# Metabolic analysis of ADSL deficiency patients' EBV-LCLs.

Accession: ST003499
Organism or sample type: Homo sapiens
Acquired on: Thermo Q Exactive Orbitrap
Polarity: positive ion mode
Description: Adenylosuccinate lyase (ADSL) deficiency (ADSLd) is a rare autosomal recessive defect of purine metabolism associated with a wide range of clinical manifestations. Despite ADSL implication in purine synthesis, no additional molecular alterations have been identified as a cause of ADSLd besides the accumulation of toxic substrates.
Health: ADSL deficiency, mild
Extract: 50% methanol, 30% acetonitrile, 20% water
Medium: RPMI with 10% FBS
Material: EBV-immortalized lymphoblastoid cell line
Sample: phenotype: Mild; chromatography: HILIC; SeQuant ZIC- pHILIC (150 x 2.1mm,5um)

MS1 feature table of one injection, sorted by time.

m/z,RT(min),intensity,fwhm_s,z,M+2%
160.894,18.42,8.0e4,8,-,-
262.856,18.42,7.4e4,10,-,-
96.928,18.44,5.3e5,14,-,-
366.961,18.44,3.6e5,20,-,-
243.981,18.44,2.3e5,22,-,-
255.063,18.44,2.2e5,19,-,-
444.796,18.44,1.1e5,13,-,-
460.770,18.44,8.1e4,8,-,-
160.896,18.44,7.3e4,6,-,-
314.787,18.44,7.2e4,9,-,-
156.042,18.46,1.7e5,23,-,-
232.842,18.46,1.6e5,10,-,-
194.877,18.46,1.5e5,13,-,-
368.958,18.46,1.4e5,20,-,-
421.174,18.46,1.3e5,32,-,-
198.923,18.46,1.3e5,20,-,-
242.042,18.46,9.5e4,27,-,-
338.806,18.46,8.7e4,13,-,-
174.896,18.46,7.6e4,11,-,-
277.095,18.48,5.1e5,22,-,-
232.040,18.48,4.7e5,22,-,-
364.964,18.48,3.4e5,23,-,-
153.958,18.48,1.4e5,19,-,-
112.931,18.48,8.1e4,18,-,-
317.115,18.50,7.8e4,19,-,-
288.007,18.52,8.0e4,15,-,-
173.079,18.55,8.9e4,68,-,-
164.136,18.57,9.6e4,617,-,-
98.983,18.59,2.9e5,6,-,-
145.134,18.61,8.7e4,141,-,-
268.902,18.61,7.5e4,13,-,-
98.984,18.63,4.7e5,5,-,-
284.867,18.63,1.3e5,13,-,-
139.050,18.63,1.1e5,36,-,-
117.139,18.63,8.6e4,87,-,-
209.069,18.63,8.3e4,24,-,-
244.058,18.63,7.4e4,29,-,-
290.884,18.65,2.0e5,17,-,-
118.090,18.65,9.8e4,23,-,-
710.220,18.65,9.3e4,29,-,-
334.874,18.67,1.2e5,15,-,-
329.012,18.67,1.1e5,8,-,-
356.856,18.71,8.6e4,13,-,-
98.984,18.78,3.5e5,10,-,-
296.918,18.80,1.9e5,93,-,-
252.928,18.80,1.2e5,46,-,-
318.900,18.82,2.5e5,47,-,-
402.882,18.82,1.1e5,45,-,-
526.883,18.82,8.6e4,43,-,-
211.133,18.82,7.2e4,97,-,-
274.910,18.84,3.3e5,68,-,-
87.092,18.86,1.4e5,122,-,-
380.900,18.93,1.4e5,46,-,-
340.882,18.93,1.3e5,41,-,-
828.256,18.93,8.8e4,93,-,-
212.064,18.95,8.4e4,47,-,-
710.077,19.05,1.7e5,20,-,-
111.067,19.05,8.6e4,120,-,-
464.883,19.07,8.6e4,37,-,-
828.088,19.07,8.4e4,29,-,-
292.908,19.10,9.0e4,121,-,-
710.221,19.12,9.0e4,9,-,-
414.850,19.14,8.0e4,124,-,-
709.934,19.16,1.1e5,33,-,-
138.091,19.16,7.7e4,29,-,-
98.984,19.18,4.0e5,10,-,-
167.082,19.18,9.4e4,13,-,-
165.068,19.18,9.1e4,157,-,-
220.178,19.18,8.2e4,153,-,-
266.897,19.18,7.9e4,40,-,-
827.921,19.33,7.8e4,15,-,-
208.939,19.35,8.2e4,75,-,-
98.984,19.37,4.1e5,17,-,-
709.791,19.37,7.9e4,18,-,-
168.066,19.37,7.3e4,78,-,-
180.044,19.44,7.8e5,254,-,-
164.930,19.50,2.2e5,243,-,-
140.021,19.52,1.2e5,184,-,-
175.108,19.56,8.3e4,73,-,-
72.081,19.58,6.8e5,107,-,-
142.948,19.58,1.5e5,186,-,-
260.880,19.58,8.1e4,110,-,-
212.085,19.63,1.9e5,79,-,-
308.886,19.65,2.1e5,307,-,-
159.065,19.65,7.5e4,181,-,-
139.050,19.71,1.2e5,74,-,-
709.791,19.71,9.7e4,23,-,-
262.144,19.73,7.9e4,104,-,-
118.089,19.80,9.5e4,6,-,-
167.082,19.80,8.9e4,80,-,-
235.137,19.82,8.4e4,135,-,-
288.225,19.84,3.3e5,229,-,-
162.929,19.84,1.9e5,150,-,-
162.984,19.84,1.3e5,191,-,-
282.170,19.84,7.7e4,50,-,-
237.170,19.84,7.6e4,154,-,-
205.118,19.86,7.9e4,173,-,-
132.077,19.86,7.2e4,48,-,-
306.254,19.88,1.2e5,163,-,-
212.087,19.90,1.8e5,19,-,-
217.118,19.90,1.1e5,134,-,-
220.118,19.90,1.0e5,89,-,-
242.914,19.90,9.4e4,71,-,-
139.050,19.90,8.6e4,8,-,-
218.110,19.95,1.4e5,245,-,-
186.944,19.99,1.4e5,162,-,-
198.124,20.01,1.0e5,104,-,-
710.078,20.03,9.5e4,23,-,-
164.981,20.12,8.6e4,167,-,-
186.124,20.12,8.1e4,170,-,-
98.984,20.24,4.4e5,56,-,-
97.991,20.26,8.3e5,173,-,-
123.040,20.26,7.0e5,168,-,-
157.029,20.26,2.4e5,164,-,-
140.972,20.26,1.3e5,159,-,-
180.964,20.26,9.0e4,162,-,-
143.011,20.26,7.8e4,157,-,-
709.934,20.29,9.3e4,45,-,-
275.104,20.31,1.6e5,79,-,-
124.041,20.35,9.5e4,149,-,-
212.103,20.37,1.7e5,129,-,-
212.063,20.37,1.0e5,103,-,-
236.073,20.39,3.0e5,77,-,-
270.148,20.41,7.9e4,42,-,-
191.164,20.43,8.6e4,339,-,-
164.067,20.46,7.2e5,182,-,-
235.080,20.46,4.7e5,84,-,-
143.040,20.46,4.1e5,157,-,-
125.038,20.46,1.1e5,162,-,-
152.128,20.46,1.0e5,209,-,-
212.124,20.46,7.7e4,24,-,-
445.165,20.48,2.3e5,50,-,-
166.064,20.52,1.1e5,54,-,-
139.050,20.52,7.5e4,9,-,-
141.051,20.54,2.1e5,161,-,-
271.143,20.54,9.8e4,23,-,-
116.002,20.54,9.1e4,120,-,-
98.984,20.56,3.5e5,10,-,-
216.066,20.63,5.4e5,79,-,-
119.040,20.63,1.5e5,125,-,-
182.024,20.63,1.2e5,94,-,-
315.158,20.65,1.2e5,41,-,-
98.984,20.67,3.5e5,5,-,-
247.129,20.67,8.2e4,166,-,-
212.087,20.71,2.1e5,96,-,-
215.164,20.71,9.1e4,187,-,-
193.095,20.76,4.7e5,33,1,-
217.069,20.78,7.5e4,65,-,-
212.109,20.80,8.8e4,173,-,-
98.984,20.86,3.6e5,10,-,-
212.081,20.86,8.5e4,32,-,-
215.094,20.88,1.2e5,151,-,-
136.950,20.90,1.8e5,163,-,-
149.117,20.95,2.1e5,341,-,-
196.080,20.95,1.5e5,168,-,-
139.050,20.95,9.9e4,14,-,-
236.113,20.97,1.8e5,187,-,-
213.094,20.97,1.6e5,184,-,-
187.097,20.97,7.9e4,110,-,-
141.091,20.99,8.0e4,270,-,-
212.085,21.01,2.2e5,218,-,-
370.234,21.01,8.3e4,19,-,-
98.984,21.03,4.7e5,10,-,-
214.099,21.03,2.5e5,191,-,-
167.107,21.05,1.6e5,117,-,-
130.967,21.05,1.0e5,40,-,-
127.075,21.05,9.3e4,69,-,-
169.086,21.05,8.9e4,97,-,-
195.088,21.07,2.5e5,236,-,-
139.112,21.07,8.6e4,29,-,-
401.248,21.07,8.3e4,43,-,-
512.416,21.10,1.3e5,10,-,-
134.081,21.10,1.3e5,208,-,-
286.201,21.10,1.3e5,41,-,-
223.133,21.10,1.2e5,51,-,-
570.457,21.10,9.3e4,13,-,-
304.212,21.10,8.2e4,120,-,-
153.066,21.10,7.9e4,19,-,-
240.171,21.10,7.7e4,22,-,-
269.175,21.10,7.6e4,55,-,-
468.390,21.12,1.9e5,14,-,-
139.050,21.12,1.2e5,6,-,-
211.133,21.12,9.8e4,81,-,-
253.143,21.12,8.3e4,56,-,-
343.295,21.12,8.0e4,9,-,-
482.405,21.14,3.2e5,15,1,-
283.154,21.14,7.8e4,24,-,-
526.431,21.16,2.2e5,10,1,-
406.222,21.16,1.1e5,29,-,-
249.149,21.16,1.0e5,40,-,-
540.447,21.16,1.0e5,15,-,-
169.122,21.16,8.7e4,24,-,-
254.175,21.16,8.7e4,64,-,-
254.994,21.16,8.2e4,103,-,-
307.190,21.16,8.0e4,51,-,-
154.123,21.16,7.7e4,57,-,-
201.160,21.16,7.4e4,145,-,-
113.060,21.16,7.2e4,56,-,-
348.029,21.18,1.7e5,237,-,-
102.055,21.18,1.2e5,159,-,-
